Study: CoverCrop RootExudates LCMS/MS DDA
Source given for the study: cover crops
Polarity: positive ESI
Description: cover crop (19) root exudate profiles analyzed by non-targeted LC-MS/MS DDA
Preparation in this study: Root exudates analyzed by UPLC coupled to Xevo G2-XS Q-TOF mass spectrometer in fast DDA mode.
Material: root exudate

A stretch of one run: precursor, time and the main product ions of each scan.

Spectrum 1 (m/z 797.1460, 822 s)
Main peaks | 100.104,101.100,186.117,206.132,215.137,227.123,252.194,443.877,454.231,497.341,536.088,549.348,612.940,736.281,755.570

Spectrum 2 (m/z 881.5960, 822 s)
Main peaks | 881.592
Other peaks | 117.093,259.095,389.770,481.351,510.334,516.247,585.204,603.404,616.519,726.397,863.755

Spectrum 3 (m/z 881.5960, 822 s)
Main peaks | 101.062,724.558,799.154,881.596
Other peaks | 521.415

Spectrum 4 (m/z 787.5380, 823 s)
Main peaks | 787.540
Other peaks | 223.055,248.829,283.045,305.143,375.228,479.275,480.112,491.413,568.935,577.316,595.454,600.456,752.438,770.467,779.147,779.992,785.554

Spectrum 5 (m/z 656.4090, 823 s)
Main peaks | 499.241,555.302,556.312,611.369,612.376
Other peaks | 109.099,112.071,177.112,223.066,234.179,251.169,355.209,360.012,391.274,405.243,443.175,443.185,450.465,467.368,499.354,500.236,500.254,500.277,501.315,557.310,612.338,613.349,639.547

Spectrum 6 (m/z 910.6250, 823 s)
Main peaks | 910.618
Other peaks | 157.101,283.278,626.964,654.324,659.422,773.418,828.944,847.536,893.912,894.477,895.649

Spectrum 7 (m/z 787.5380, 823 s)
Main peaks | 787.541
Other peaks | 236.830,269.128,295.196,307.196,409.495,455.250,481.321,510.791,518.184,543.025,567.158,591.031,610.491,696.618,709.058,724.502,779.127

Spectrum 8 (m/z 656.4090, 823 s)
Main peaks | 499.236,499.261,500.252,555.303,556.306,611.365,612.370
Other peaks | 117.061,133.089,312.218,324.114,355.694,395.743,403.383,406.253,407.280,414.307,438.790,489.399,489.826,501.258,554.319,556.284,557.301,585.399,614.370,615.913,639.309

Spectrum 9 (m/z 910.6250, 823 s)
Main peaks | 910.627
Other peaks | 209.090,227.211,233.177,626.534,633.347,675.523,828.939,851.002,903.015,906.612

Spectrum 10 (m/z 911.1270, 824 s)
Main peaks | 911.139
Other peaks | 222.093,273.204,342.344,484.400,494.317,633.362,759.833,813.530,828.940,848.062,904.989

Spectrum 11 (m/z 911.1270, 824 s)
Main peaks | 911.125
Other peaks | 72.048,184.974,192.165,301.086,313.128,407.317,465.374,472.077,484.962,505.120,640.343,764.869,877.597,894.051

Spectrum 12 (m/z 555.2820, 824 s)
Main peaks | 133.083,499.238,499.257,500.240
Other peaks | 99.130,163.103,177.115,217.111,279.095,285.247,295.181,371.230,387.117,422.239,425.428,443.153,443.188,444.170,444.184,470.354,493.330,500.218,511.254,555.283

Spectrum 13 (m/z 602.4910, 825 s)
Main peaks | 129.064,131.083,191.069,237.157,260.176,320.276,350.142,373.228,520.957,547.443

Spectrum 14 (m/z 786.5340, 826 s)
Main peaks | 786.538
Other peaks | 779.427

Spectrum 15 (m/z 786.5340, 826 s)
Main peaks | 786.539
Other peaks | 750.734

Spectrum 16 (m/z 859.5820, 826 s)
Main peaks | 198.129,252.203,441.287,687.425,857.489,859.570
Other peaks | 413.220,441.309

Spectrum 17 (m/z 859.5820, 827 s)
Main peaks | 101.073,191.056,269.176,302.257,331.233,347.207,416.284,483.381,692.965,771.198,780.574,815.061,859.573

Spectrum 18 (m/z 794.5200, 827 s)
Main peaks | 117.096,175.132,192.873,218.182,291.219,405.277,456.261,465.347,528.423,556.349,570.709,682.790,684.548,715.556,734.580,735.972,794.525

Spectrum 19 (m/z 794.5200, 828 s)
Main peaks | 117.095,175.135,233.178,274.215,367.333,411.319,421.268,534.716,566.419,644.646,689.527,715.380,761.579,766.654

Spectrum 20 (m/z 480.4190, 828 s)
Main peaks | 100.080,111.047,128.069,128.077,182.159,210.147,211.151
Other peaks | 83.084,100.116,101.061,113.024,129.053,156.051,215.068,221.058,228.158,229.174,239.148,240.148,264.258,267.105,285.170,334.975,399.298,422.348

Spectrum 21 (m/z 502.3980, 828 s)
Main peaks | 277.165,295.172,403.307,409.122,416.438,486.177
Other peaks | 95.087,165.029,354.253,391.204,416.124,485.310

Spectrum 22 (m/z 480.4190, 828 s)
Main peaks | 128.070,182.159,210.150
Other peaks | 71.089,100.076,100.114,100.119,101.060,110.063,111.041,111.048,128.077,129.077,131.073,182.151,183.161,205.031,211.152,216.123,286.200,334.263,391.161,439.298,439.397,440.270,441.316,480.418

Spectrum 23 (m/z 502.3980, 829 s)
Main peaks | 81.068,95.051,135.079,161.136,173.091,217.160,237.076,277.155,278.173,293.087,295.172,419.970,443.219,461.253,461.380,462.817

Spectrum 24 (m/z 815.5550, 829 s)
Main peaks | 815.559
Other peaks | 124.086,166.983,228.179,289.202,640.453,658.624,660.919,719.642,734.925

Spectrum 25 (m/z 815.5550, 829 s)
Main peaks | 815.557
Other peaks | 171.087,215.173,293.250,381.220,399.328,569.445,612.691,772.501,783.675

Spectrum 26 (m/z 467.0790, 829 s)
Main peaks | 89.057,89.067,100.040,182.109,239.148,283.176,349.902,385.264,385.716,397.084,398.347,449.248

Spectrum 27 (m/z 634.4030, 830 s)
Main peaks | 346.840,410.247,517.420,569.446,608.394,617.015,619.372

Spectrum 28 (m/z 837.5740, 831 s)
Main peaks | 837.572
Other peaks | 59.050,131.070,225.074,298.080,298.261,355.055,356.297,449.235,617.520,731.503,749.477,795.540,796.377,796.546

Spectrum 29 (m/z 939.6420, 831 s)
Main peaks | 939.639
Other peaks | 297.156,341.279,487.452,728.472,740.623,893.607,933.769

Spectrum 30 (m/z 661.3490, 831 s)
Main peaks | 661.346
Other peaks | 179.179,455.366,485.425,539.361,540.281,598.886,634.418,639.425

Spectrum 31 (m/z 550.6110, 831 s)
Main peaks | 259.169,301.149,350.201,381.145,383.186,459.455,465.195,518.319,535.235

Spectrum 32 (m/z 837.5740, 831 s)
Main peaks | 605.510,736.503,797.033,837.562,837.582
Other peaks | 97.106,308.244,622.368,747.516

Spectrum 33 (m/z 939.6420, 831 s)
Main peaks | 939.635
Other peaks | 329.132,400.837,529.130,707.275,758.633,816.954,879.742

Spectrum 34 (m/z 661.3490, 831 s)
Main peaks | 661.359
Other peaks | 363.241,418.276,563.525,606.385

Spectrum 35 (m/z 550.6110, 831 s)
Main peaks | 177.119,203.161,253.219,258.978,313.314,429.705,493.272,505.212,527.539

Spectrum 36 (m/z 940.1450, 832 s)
Main peaks | 940.136
Other peaks | 253.289,279.105,542.392,552.260,601.376,647.286,656.132,779.556,800.573,854.584,877.763,895.817,898.944,900.951

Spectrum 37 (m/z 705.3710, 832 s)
Main peaks | 173.126,183.145,203.177,255.279,281.067,294.278,433.346,481.919,575.386,581.811,604.409,604.928,607.395,663.453

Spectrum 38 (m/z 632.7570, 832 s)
Main peaks | 115.071,174.132,255.218,269.159,322.202,369.240,391.331,438.794,496.350,504.333,537.434,545.738,552.006,553.350,590.392

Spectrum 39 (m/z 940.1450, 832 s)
Main peaks | 117.091,173.119,231.165,401.234,591.826,633.653,896.674

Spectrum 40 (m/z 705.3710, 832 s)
Main peaks | 117.961,123.122,153.135,371.106,401.304,424.388,497.374,587.449,604.091,607.388,607.413,608.400,631.409,644.491,663.432,663.450,664.472,695.439

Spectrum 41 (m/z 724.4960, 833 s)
Main peaks | 605.389,623.382,679.455,680.440,680.480
Other peaks | 93.069,127.079,311.296,358.418,363.316,418.777,496.274,501.292,511.264,567.317,567.335,568.312,569.346,606.399,607.413,623.369,623.414,624.393,640.930,661.449,662.464,664.931,680.564

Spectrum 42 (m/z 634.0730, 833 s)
Main peaks | 103.054,153.101,157.115,215.139,367.282,377.216,430.191,460.795,476.383,478.197,491.369

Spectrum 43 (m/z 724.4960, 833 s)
Main peaks | 567.322,623.377,623.400,624.388,679.448,680.469,724.486,724.505
Other peaks | 206.935,224.204,225.113,377.229,395.401,450.351,511.266,511.276,512.268,551.317,570.488,584.551,608.417,610.318,625.390,661.408,662.428,680.433,681.457,711.285

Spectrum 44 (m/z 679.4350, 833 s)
Main peaks | 511.278,550.326,567.327,599.578,605.351,605.373,605.397,623.372,624.402,661.444,662.457
Other peaks | 283.170,411.328,480.503,511.256,548.534,549.297,549.312,549.329,552.325,557.956,574.573,578.110,622.240,625.511,626.405,652.434,664.331

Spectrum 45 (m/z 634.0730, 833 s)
Main peaks | 89.057,251.166,406.291,407.306,448.301,482.744,606.348,613.894

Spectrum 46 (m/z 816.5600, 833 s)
Main peaks | 816.560
Other peaks | 173.113,351.120,423.663,454.375,460.168,512.400,610.167,692.494,750.506,770.521,783.446

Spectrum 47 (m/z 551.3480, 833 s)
Main peaks | 198.146,210.142,276.173,329.389,333.083,336.204,384.182,428.992

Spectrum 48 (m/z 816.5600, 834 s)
Main peaks | 816.562
Other peaks | 281.060,325.178,414.331,429.226,469.381,573.288,614.451,622.490,680.808,720.053,770.529,771.502

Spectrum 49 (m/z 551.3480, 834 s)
Main peaks | 255.035,377.204,381.301,383.175,399.330,489.976,495.268,506.207

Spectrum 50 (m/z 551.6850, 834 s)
Main peaks | 89.060,165.084,220.128,254.114,280.259,297.204,299.312,352.822,410.241,424.172,461.247,496.281,506.434,507.289

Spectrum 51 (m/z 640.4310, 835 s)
Main peaks | 115.080,119.951,133.081,158.984,165.114,177.118,186.121,213.213,283.266,349.162,358.342,457.500,613.427,615.722
